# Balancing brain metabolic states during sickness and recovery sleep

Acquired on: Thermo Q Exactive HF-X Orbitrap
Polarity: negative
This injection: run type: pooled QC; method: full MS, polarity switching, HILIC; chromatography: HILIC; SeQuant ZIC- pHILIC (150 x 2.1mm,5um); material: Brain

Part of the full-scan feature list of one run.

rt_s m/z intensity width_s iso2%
107 165.0556 3.4e5 7 -
107 159.0298 3.1e5 4 -
108 85.0295 3.8e6 4 -
108 73.0294 2.2e6 40 -
108 115.0400 1.5e6 40 -
108 103.0400 1.5e6 6 -
108 186.1135 1.1e6 3 -
108 143.0713 9.8e5 9 -
108 201.1132 7.9e5 4 -
108 159.0662 6.5e5 12 -
108 156.0666 6.3e5 8 -
108 297.1344 6.2e5 4 -
108 167.0201 6.2e5 3 -
108 143.0349 6.1e5 4 -
108 170.0822 4.8e5 4 -
108 185.0818 4.7e5 17 -
108 99.0087 4.5e5 15 -
108 157.0505 4.2e5 11 -
108 159.1026 4.0e5 4 -
108 215.0924 3.6e5 15 -
108 187.0611 3.3e5 10 -
108 226.1084 3.2e5 6 -
108 245.1029 3.1e5 7 -
108 483.2497 3.0e5 8 -
108 231.0874 3.0e5 3 -
108 201.0768 2.9e5 11 -
110 106.0410 3.5e6 11 -
110 138.0196 3.4e6 21 -
110 107.0362 2.1e6 4 -
110 123.0563 1.4e6 4 -
110 132.0566 1.3e6 7 -
110 109.0406 1.2e6 4 -
110 121.0519 1.0e6 7 -
110 163.0621 8.5e5 6 -
110 148.0516 7.7e5 7 -
110 136.0515 6.9e5 7 -
110 306.0765 6.8e5 12 -
110 244.1189 6.4e5 15 -
110 310.1296 5.8e5 6 -
110 133.0519 5.7e5 7 -
110 122.0359 5.3e5 7 -
110 202.0387 5.2e5 4 -
110 137.0356 5.1e5 4 -
110 134.0359 5.0e5 6 -
110 173.0454 4.9e5 7 -
110 147.0674 4.2e5 7 -
110 124.0515 3.9e5 7 -
110 175.0623 3.7e5 7 -
110 173.0825 3.6e5 10 -
110 133.9917 3.4e5 4 -
111 89.0244 3.4e6 12 -
111 179.0114 1.6e6 38 -
111 78.9590 1.2e6 15 -
111 187.0975 9.2e5 7 -
111 237.0915 8.2e5 6 -
111 87.0087 6.3e5 9 -
111 150.0041 5.1e5 4 -
111 146.0458 4.0e5 6 -
112 169.0982 3.6e6 8 -
112 188.0928 2.0e6 7 -
112 166.9936 1.2e6 167 -
112 140.0716 4.2e5 15 -
113 96.9695 1.8e6 32 -
113 156.9460 1.5e6 7 -
113 234.9234 5.8e5 9 -
113 116.9284 4.6e5 11 -
113 147.0298 4.5e5 7 -
113 189.0767 3.2e5 11 -
114 123.0216 3.6e6 8 -
114 138.0196 3.6e6 7 -
114 128.0353 3.1e6 10 -
114 170.9968 1.2e6 13 -
114 102.0560 9.8e5 16 -
114 171.0662 7.6e5 15 -
114 242.1034 5.8e5 11 -
114 86.9747 5.0e5 11 -
114 252.9341 3.0e5 7 -
116 123.0216 3.7e6 9 -
116 90.0277 5.7e5 8 -
116 377.1421 4.9e5 13 -
119 157.1233 3.9e6 8 -
120 128.0352 2.3e6 28 -
121 172.9577 4.7e5 18 -
122 73.0295 2.0e6 7 -
123 105.0556 6.6e5 152 -
124 143.1076 2.9e6 8 -
124 129.0920 2.3e6 8 -
125 101.0607 4.2e6 9 -
125 102.0559 4.7e5 13 -
125 283.2734 3.1e5 8 -
125 179.0560 3.0e5 68 -
126 93.0344 3.9e6 9 -
126 84.0090 1.9e6 44 -
126 842.5559 3.2e5 13 -
126 696.4316 3.2e5 13 -
128 157.1232 4.2e6 7 -
128 108.9961 3.5e5 33 -
130 101.0606 4.5e6 13 -
130 129.0919 2.6e6 6 -
130 123.9019 7.5e5 16 -
130 105.9358 6.5e5 19 -
130 107.9340 3.6e5 16 -
131 138.0195 3.5e6 22 -
131 73.0295 2.2e6 18 -
132 157.1232 4.1e6 7 -
132 143.1076 3.2e6 16 -
132 125.9001 3.2e5 17 -
133 194.8684 3.8e5 10 -
135 129.0919 2.8e6 8 -
135 150.0040 4.3e5 11 -
140 93.0345 3.9e6 12 -
140 106.0409 1.1e6 4 -
141 77.0129 4.5e6 9 -
141 219.1753 3.1e6 119 -
141 171.1389 1.6e6 31 -
141 135.9708 4.2e5 38 -
142 121.0293 4.2e6 9 -
143 75.0124 9.5e5 8 -
144 117.0555 9.1e5 8 -
145 87.0450 3.3e6 18 -
145 138.0195 3.3e6 13 -
145 143.1076 3.3e6 9 -
145 114.9361 1.2e6 19 -
148 157.1232 4.3e6 40 -
148 75.0141 2.3e6 7 -
148 179.0114 1.2e6 20 -
149 75.0040 3.5e6 4 -
149 129.0920 2.4e6 27 -
149 75.0142 2.0e6 3 -
149 171.1389 1.5e6 10 -
149 253.2172 4.1e5 53 -
150 116.9343 5.4e5 50 -
150 76.9879 4.3e5 8 -
150 241.2172 3.9e5 65 -
151 87.0450 3.3e6 7 -
151 77.0129 2.6e6 9 -
151 91.0300 9.4e5 4 -
151 82.0409 8.0e5 4 -
151 133.0517 5.7e5 4 -
152 124.9912 3.0e5 10 -
153 121.0406 2.9e6 17 -
153 75.0136 2.1e6 6 -
153 75.0204 4.9e5 8 -
154 83.0250 2.6e6 7 -
154 136.0514 6.2e5 7 -
156 120.0566 1.7e6 10 -
156 173.0831 3.4e5 8 -
156 150.0040 3.0e5 10 -
158 115.0035 8.9e5 9 -
159 115.0763 4.5e6 8 -
159 93.0345 3.4e6 13 -
159 143.1076 2.9e6 29 -
159 138.0195 2.9e6 10 -
159 115.9206 4.4e5 9 -
160 121.0294 4.0e6 6 -
160 75.0142 1.3e6 4 -
160 75.0036 1.2e6 10 -
160 154.0872 9.2e5 35 -
160 116.9284 5.5e5 28 -
160 130.9440 4.3e5 11 -
162 82.0410 4.1e6 6 -
162 109.0406 4.1e6 11 -
162 91.0301 3.5e6 8 -
162 131.0362 1.2e6 6 -
162 84.0090 1.1e6 25 -
162 186.0784 1.0e6 6 -
162 76.9879 7.7e5 4 -
162 171.0677 7.1e5 11 -
162 104.0254 5.2e5 4 -
163 121.0406 3.1e6 11 -
163 117.0556 2.7e6 17 -
163 248.0799 1.8e6 25 -
163 524.2783 8.8e5 12 -
163 241.0721 5.7e5 26 -
163 462.2991 4.8e5 11 -
166 480.3096 5.2e5 15 -
166 150.0041 4.1e5 6 -
167 500.2783 5.0e5 11 -
168 121.0406 3.9e6 4 -
168 76.9879 1.6e6 4 -
168 114.9361 1.1e6 7 -
168 279.1634 3.7e5 35 -
169 137.9404 1.1e6 15 -
169 478.2939 5.5e5 16 -
169 75.0030 3.5e5 4 -
170 106.0496 3.4e5 7 -
170 106.0437 3.0e5 8 -
171 182.0128 1.3e6 7 -
171 190.0543 1.2e6 9 -
171 100.0403 4.7e5 33 -
171 297.1528 3.8e5 40 -
172 121.0406 4.2e6 4 -
172 133.0519 3.9e6 7 -
172 133.9917 3.9e6 7 -
172 87.0087 1.7e6 12 -
172 82.0298 1.2e6 10 -
172 99.0200 1.2e6 6 -
172 96.0567 1.1e6 6 -
172 95.0250 1.0e6 11 -
172 76.9880 1.0e6 9 -
172 108.0203 7.5e5 7 -
172 65.9985 5.3e5 8 -
172 69.0094 5.2e5 6 -
172 119.0614 4.6e5 8 -
172 248.5817 4.1e5 26 -
172 185.0828 4.0e5 10 -
172 188.0936 3.9e5 12 -
172 140.0464 3.4e5 16 -
172 94.0298 3.2e5 13 -
172 227.1045 3.1e5 11 -
172 152.0464 3.0e5 9 -
174 120.0566 4.0e6 6 -
174 132.0566 3.9e6 8 20
174 92.0254 3.8e6 6 -
174 121.0518 3.0e6 8 -
174 130.0409 2.9e6 8 -
174 163.0625 2.6e6 6 -
174 131.0362 2.6e6 6 14
174 136.0515 2.4e6 6 -
174 105.0458 2.4e6 8 -
174 147.0676 2.3e6 8 -
174 208.0648 2.2e6 6 -
174 118.0410 2.1e6 8 -
174 186.0784 2.0e6 8 -
174 148.0516 2.0e6 8 -
174 159.0675 1.8e6 6 -
174 134.0359 1.8e6 8 -
174 171.0676 1.7e6 8 -
174 81.0458 1.6e6 10 -
174 111.0563 1.6e6 10 -
174 110.0359 1.6e6 8 -
174 157.0520 1.6e6 8 -
174 124.0515 1.5e6 10 -
174 138.0672 1.4e6 6 -
174 122.0361 1.4e6 8 -
174 150.0672 1.4e6 9 -
174 172.0628 1.4e6 7 -
174 97.0407 1.0e6 7 -
174 162.0672 1.0e6 8 -
174 68.0141 9.9e5 8 -
174 177.0781 9.8e5 8 -
174 108.0566 9.6e5 9 -
174 146.0723 9.4e5 8 -
174 135.0675 9.3e5 8 -
174 144.0566 9.1e5 6 -
174 198.0785 8.8e5 8 -
174 116.0253 8.8e5 6 -
174 134.0723 8.8e5 8 -
174 173.0831 8.3e5 9 -
174 175.0624 8.2e5 8 -
174 213.0894 7.9e5 8 -
174 162.0784 7.7e5 8 -
174 104.0254 7.6e5 6 -
174 161.0832 7.6e5 8 -
174 325.1841 7.4e5 35 -
174 90.0097 7.4e5 4 -
174 189.0782 6.7e5 8 -
174 200.0941 6.6e5 6 -
174 149.0468 6.5e5 6 -
174 174.0784 6.4e5 8 -
174 225.0891 6.2e5 10 -
174 123.0675 5.5e5 10 -
174 93.0094 5.2e5 6 -
174 184.0628 5.1e5 8 -
174 204.0890 5.1e5 6 -
174 148.0628 5.0e5 9 -
174 114.0196 4.8e5 11 -
174 165.0781 4.8e5 7 -
174 158.0466 4.7e5 11 -
174 98.0246 4.6e5 30 -
174 212.0941 4.5e5 8 -
174 136.9913 4.4e5 6 -
174 190.0733 4.4e5 10 -
174 160.0515 4.3e5 8 -
174 161.0468 4.2e5 7 -
174 66.0097 4.1e5 7 -
174 146.0359 4.0e5 10 -
174 173.0467 4.0e5 8 -
174 216.0890 3.9e5 8 -
174 202.0733 3.9e5 8 -
174 80.9652 3.7e5 15 -
174 187.0619 3.7e5 8 -
174 138.0308 3.4e5 6 -
174 191.0938 3.4e5 7 -
174 210.0784 3.4e5 8 -
174 67.0301 3.3e5 6 -
174 135.0563 3.3e5 8 -
174 158.0722 3.2e5 8 -
174 201.0892 3.1e5 10 -
174 239.1050 3.1e5 7 -
174 135.0312 3.0e5 4 -
174 196.0627 3.0e5 7 -
174 183.0673 2.9e5 9 -
174 127.0512 2.9e5 20 -
174 137.0468 2.9e5 4 -
175 135.9450 3.9e6 17 38
175 112.9855 1.4e6 11 -
175 103.0400 1.2e6 12 -
175 582.3415 1.0e6 12 -
175 452.2783 9.3e5 8 -
175 584.3577 6.4e5 12 -
175 437.2672 5.3e5 11 -
175 241.9963 4.4e5 6 -
175 164.0828 3.9e5 13 -
175 110.0246 3.0e5 20 -
176 176.0386 4.3e6 3 -
176 143.0348 3.1e6 4 -
176 435.2517 2.6e6 4 -
176 192.0698 2.4e6 3 -
176 129.0556 1.8e6 6 -
176 359.0303 1.7e6 4 -
176 469.1006 1.6e6 6 -
176 71.0137 1.4e6 4 -
176 494.3252 1.2e6 4 -
176 261.1343 1.2e6 4 -
176 329.0196 9.0e5 4 -
176 308.1632 8.1e5 3 -
176 226.1085 8.1e5 4 -
176 464.2781 6.9e5 4 -
176 159.1025 6.8e5 4 -
176 227.1401 6.0e5 3 -
176 201.1245 4.2e5 7 -
176 157.0505 3.7e5 18 -
176 468.1043 3.7e5 6 -
176 231.1350 3.5e5 3 -
176 185.0454 3.4e5 6 -
176 125.0243 3.2e5 7 -
176 156.0303 3.0e5 8 -
177 187.1088 3.2e6 3 -
177 133.0869 3.2e6 4 -
177 111.0087 2.8e6 4 -
177 207.0873 2.6e6 3 -
177 217.1193 2.2e6 3 -
177 137.0355 2.1e6 4 -
177 134.0472 1.6e6 3 -
177 180.0335 1.6e6 3 -
177 111.0199 1.5e6 4 -
177 385.1269 1.3e6 3 -
177 99.0087 1.3e6 4 -
177 103.0036 1.3e6 4 -
177 143.0713 1.2e6 6 -
177 101.0243 1.2e6 25 -
177 170.0822 9.5e5 4 -
177 131.0713 9.5e5 4 -
177 86.0247 9.3e5 20 -
177 156.0666 8.7e5 6 -
177 213.0122 8.1e5 3 -
177 131.0349 8.1e5 6 -
177 209.0018 7.5e5 3 -
177 160.0621 6.5e5 10 -
177 247.1187 5.9e5 3 -
177 113.0244 5.6e5 7 -
177 233.1029 5.0e5 3 -
177 188.0568 4.9e5 8 -
177 273.0915 4.9e5 4 -
177 165.0557 4.8e5 4 -
177 187.0976 4.6e5 7 -
177 99.0451 4.5e5 12 -
177 251.1040 4.2e5 6 -
177 325.5777 4.1e5 3 -
177 126.0308 4.1e5 25 -
177 215.0925 4.0e5 7 -
177 145.0870 3.5e5 4 -
177 83.0139 3.3e5 4 -
177 114.0560 3.3e5 9 -
177 220.0649 3.3e5 7 -
177 141.0557 3.2e5 6 -
177 201.0775 3.2e5 9 -
177 93.0457 3.2e5 8 -
177 152.0716 3.1e5 20 -
177 127.0400 3.0e5 16 -
177 145.0142 3.0e5 9 -
177 278.1148 3.0e5 6 -
178 115.0763 4.2e6 15 -
178 138.0195 2.8e6 13 -
178 130.0508 1.7e6 10 -
178 151.0512 1.1e6 4 -
178 241.0831 8.0e5 7 -
178 102.0559 7.0e5 40 -
178 306.0765 6.5e5 6 -
178 311.6540 4.9e5 3 -
178 258.1458 4.7e5 4 -
178 470.1966 4.3e5 3 -
179 166.0178 1.2e6 4 -
179 88.0404 4.2e5 19 -
180 129.0920 2.1e6 16 -
180 378.2414 1.3e6 9 -
180 917.4799 3.1e5 19 -
181 93.0345 3.6e6 13 -
181 84.0090 1.0e6 13 -
181 121.0519 6.2e5 7 -
181 432.1809 5.8e5 11 -
181 163.0626 3.5e5 7 -
183 138.0195 3.1e6 4 -
183 171.1389 1.5e6 64 -
183 135.9449 1.3e6 35 -
186 93.0345 3.9e6 4 -
187 101.0607 4.5e6 35 -
187 87.0452 3.7e6 4 -
187 89.0314 2.3e6 4 -
